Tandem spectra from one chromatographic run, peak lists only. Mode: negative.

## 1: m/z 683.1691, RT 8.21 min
mzs = { 254.076,272.089,288.072,304.059,306.074,338.048,611.153,683.159 };
intensities = { 3.9,20.2,5.4,10.2,100.0,9.4,27.7,6.3 };

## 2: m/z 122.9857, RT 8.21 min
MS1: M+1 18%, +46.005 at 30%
mzs = { 78.963,122.988 };
intensities = { 100.0,20.1 };

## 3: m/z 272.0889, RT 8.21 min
mzs = { 78.958,96.971,99.050,128.032,143.046,171.006 };
intensities = { 100.0,88.8,4.7,4.7,9.3,14.0 };

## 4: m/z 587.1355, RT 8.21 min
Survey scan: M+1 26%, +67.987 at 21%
mzs = { 96.009,146.050,239.069,272.085,272.952,304.054,305.054,338.191,425.085,533.174 };
intensities = { 33.3,33.3,33.3,33.3,33.3,66.7,33.3,33.3,66.7,100.0 };

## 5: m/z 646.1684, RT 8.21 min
mzs = { 78.957,96.968,143.045,190.951,272.094,280.036,281.025,306.074,463.091,628.275 };
intensities = { 6.7,100.0,3.3,6.7,6.7,98.6,3.3,6.7,6.7,6.7 };

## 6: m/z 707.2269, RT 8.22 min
mzs = { 78.959,96.969,194.948,272.087,280.046,341.013,426.018,426.068,427.017,707.229 };
intensities = { 12.2,48.8,12.2,12.2,72.9,12.2,36.6,12.2,12.2,100.0 };

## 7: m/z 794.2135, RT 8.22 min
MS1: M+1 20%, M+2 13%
mzs = { 280.032,306.074,338.043,593.103,593.137,611.146,612.146,707.214 };
intensities = { 3.3,6.7,3.3,3.3,3.3,100.0,19.4,3.3 };

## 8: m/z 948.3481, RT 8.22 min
mzs = { 272.085,306.066,338.033,565.067,583.048,611.135,748.100,766.113,766.144,930.343 };
intensities = { 20.1,20.1,20.1,40.2,40.2,100.0,40.2,40.2,40.2,60.3 };

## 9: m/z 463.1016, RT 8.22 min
mzs = { 78.958,96.967,280.032,304.059,342.996 };
intensities = { 9.4,100.0,9.4,3.8,5.7 };

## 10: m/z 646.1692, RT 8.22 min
mzs = { 78.961,96.971,128.028,146.059,257.075,280.037,338.046,463.112,484.092,533.184 };
intensities = { 6.3,84.4,3.1,3.1,6.3,100.0,6.3,6.3,6.3,6.3 };

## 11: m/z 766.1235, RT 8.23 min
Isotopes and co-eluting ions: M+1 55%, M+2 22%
mzs = { 216.930,280.037,381.979,399.982,400.002,565.037,565.071,583.062,668.156,707.226 };
intensities = { 100.0,31.6,63.1,63.1,31.6,47.4,47.4,79.0,31.6,47.4 };

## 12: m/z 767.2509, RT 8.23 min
mzs = { 179.055,216.928,323.094,323.107,535.090,545.165,665.213,707.241,749.239,749.270 };
intensities = { 23.3,46.7,35.0,23.3,35.0,35.0,35.0,100.0,58.3,46.7 };

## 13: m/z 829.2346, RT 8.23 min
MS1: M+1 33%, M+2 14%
mzs = { 96.965,202.951,280.039,463.097,628.141,628.198,646.134,646.177,707.237,829.237 };
intensities = { 6.3,4.2,100.0,13.0,4.2,4.2,4.1,32.5,4.2,4.2 };

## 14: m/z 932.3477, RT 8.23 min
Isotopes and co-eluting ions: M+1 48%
mzs = { 194.952,280.041,611.160,646.134,646.152,646.180,826.278,914.311,914.350,932.338 };
intensities = { 4.0,10.1,4.0,4.0,4.0,4.0,6.1,4.0,4.0,100.0 };

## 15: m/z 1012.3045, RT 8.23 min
mzs = { 280.034,628.141,628.162,646.144,646.159,811.217,811.241,829.225,932.359,1012.305 };
intensities = { 31.6,10.8,21.7,16.2,21.7,21.7,16.2,100.0,21.7,60.9 };

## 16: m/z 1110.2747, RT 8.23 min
mzs = { 194.944,646.152,744.144,829.229,909.190,927.158,927.214,1012.261,1012.319,1110.285 };
intensities = { 14.5,14.5,29.0,21.8,29.0,28.8,54.6,52.8,67.5,100.0 };

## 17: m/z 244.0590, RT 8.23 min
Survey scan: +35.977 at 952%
mzs = { 59.016,60.995,78.958,95.962,96.971,122.985,123.992,152.014,167.031 };
intensities = { 11.3,31.9,100.0,55.0,23.4,12.3,10.8,8.2,6.7 };

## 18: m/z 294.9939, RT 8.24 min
mzs = { 67.019,78.958,95.963,96.967,111.008,122.987,123.994,155.000,155.012,199.005 };
intensities = { 7.3,18.8,7.3,3.6,100.0,3.6,5.5,9.1,3.6,7.3 };

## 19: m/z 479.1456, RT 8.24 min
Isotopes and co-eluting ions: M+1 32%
mzs = { 96.969,128.035,134.026,145.099,221.061,263.068,332.092,350.087,350.100,443.119 };
intensities = { 31.5,100.0,31.5,62.9,47.2,31.5,47.2,31.5,31.5,31.5 };

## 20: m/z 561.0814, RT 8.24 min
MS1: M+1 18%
mzs = { 78.963,96.972,128.040,158.926,176.939,194.952,280.037,280.044 };
intensities = { 11.2,53.1,8.4,5.6,75.1,100.0,18.2,11.2 };

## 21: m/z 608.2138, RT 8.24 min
mzs = { 59.014,78.962,96.969,168.042,176.935,194.946,242.075,272.092,280.039,386.977 };
intensities = { 13.8,11.1,8.3,100.0,11.1,13.8,61.7,8.3,11.1,13.8 };

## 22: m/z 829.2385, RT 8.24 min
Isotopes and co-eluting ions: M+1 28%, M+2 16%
mzs = { 96.972,168.044,242.077,280.039,445.094,463.097,608.069,628.155,646.180,829.241 };
intensities = { 8.8,7.0,8.8,100.0,7.0,9.6,5.2,8.8,16.6,5.2 };

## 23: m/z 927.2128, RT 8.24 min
mzs = { 96.969,176.935,194.948,280.034,377.999,378.024,561.090,646.169,744.155,829.229 };
intensities = { 8.5,11.3,65.3,100.0,8.5,17.3,8.5,27.3,37.5,48.2 };

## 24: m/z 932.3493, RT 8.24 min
mzs = { 194.944,280.034,280.046,378.007,826.282,829.225,914.341,914.379,915.353,932.342 };
intensities = { 3.3,3.3,3.3,5.0,6.7,3.3,6.7,3.3,3.3,100.0 };

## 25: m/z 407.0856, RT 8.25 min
mzs = { 59.013,60.995,74.005,78.958,95.958,96.969,123.995,152.012,168.081,294.060 };
intensities = { 9.0,9.0,9.0,100.0,35.8,44.8,26.9,35.8,17.9,17.9 };

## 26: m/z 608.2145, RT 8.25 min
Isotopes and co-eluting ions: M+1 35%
mzs = { 59.011,78.958,96.967,122.982,168.044,242.077,364.004,386.977,386.993,425.074 };
intensities = { 6.3,6.3,4.2,6.3,100.0,30.1,6.3,6.3,6.3,6.3 };

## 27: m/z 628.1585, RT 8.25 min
mzs = { 78.963,122.985,168.039,202.955,242.084,262.023,306.074,386.016,425.074,445.087 };
intensities = { 34.5,12.9,58.6,76.7,32.2,61.8,12.9,19.3,12.9,100.0 };

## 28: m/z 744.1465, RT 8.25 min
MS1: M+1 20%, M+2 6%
mzs = { 78.961,96.968,176.935,194.946,202.957,262.014,280.036,378.007,445.093,646.169 };
intensities = { 6.3,10.4,44.8,100.0,4.2,4.2,47.9,17.0,6.3,8.4 };

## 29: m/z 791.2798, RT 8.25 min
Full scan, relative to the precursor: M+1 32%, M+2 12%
mzs = { 168.041,194.950,242.079,280.029,306.052,378.013,425.079,426.016,445.093,628.152 };
intensities = { 49.0,79.5,78.8,29.4,29.4,19.6,19.6,19.6,39.2,100.0 };

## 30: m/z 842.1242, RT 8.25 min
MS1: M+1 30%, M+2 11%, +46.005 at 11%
mzs = { 96.969,176.937,194.948,242.075,280.034,378.005,561.083,646.158,744.120,744.136 };
intensities = { 14.0,28.1,100.0,14.0,28.1,50.6,41.4,38.7,34.9,60.9 };

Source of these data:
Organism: Homo sapiens
Acquired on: ABI Sciex 6600 TripleTOF
Study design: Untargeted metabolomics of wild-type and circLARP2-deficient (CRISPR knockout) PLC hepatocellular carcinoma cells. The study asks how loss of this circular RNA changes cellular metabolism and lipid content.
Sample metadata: material: Cultured cells; strain: PLC/PRF/5 (PLC) hepatocellular carcinoma cell line; genotype: circLARP2 knockout; chromatography: HILIC; ACQUITY UPLC BEH Amide (100 x 2.1mm,1.7um)
Dataset: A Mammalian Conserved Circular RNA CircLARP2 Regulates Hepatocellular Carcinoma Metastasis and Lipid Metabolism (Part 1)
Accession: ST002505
